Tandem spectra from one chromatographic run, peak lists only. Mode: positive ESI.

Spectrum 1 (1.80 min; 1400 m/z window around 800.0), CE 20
132.114, 100

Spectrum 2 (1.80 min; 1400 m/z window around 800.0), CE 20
132.115, 100

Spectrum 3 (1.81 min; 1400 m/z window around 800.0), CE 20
132.115, 100

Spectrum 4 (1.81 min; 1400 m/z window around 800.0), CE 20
132.115, 100

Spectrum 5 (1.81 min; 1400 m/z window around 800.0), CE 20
132.115, 100

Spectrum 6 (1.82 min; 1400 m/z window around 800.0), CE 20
132.114, 100

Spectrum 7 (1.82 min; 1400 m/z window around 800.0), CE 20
132.115, 100

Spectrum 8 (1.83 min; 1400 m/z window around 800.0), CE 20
132.114, 100; 133.115, 9

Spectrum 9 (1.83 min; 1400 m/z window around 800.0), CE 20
132.114, 100

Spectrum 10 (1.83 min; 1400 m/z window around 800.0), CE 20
132.115, 100

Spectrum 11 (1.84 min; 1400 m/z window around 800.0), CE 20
132.115, 100

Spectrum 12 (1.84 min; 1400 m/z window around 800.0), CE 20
132.113, 100; 133.118, 10

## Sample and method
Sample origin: Centella asiatica
Instrument: Waters Synapt-XS
Treatment: white fluorescent light
Material: callus
Extract: methanol
Callus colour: white
Method: HSS T3 C18 reversed phase, positive ESI, Synapt XS
Sample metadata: callus type: Centella white callus
Dataset: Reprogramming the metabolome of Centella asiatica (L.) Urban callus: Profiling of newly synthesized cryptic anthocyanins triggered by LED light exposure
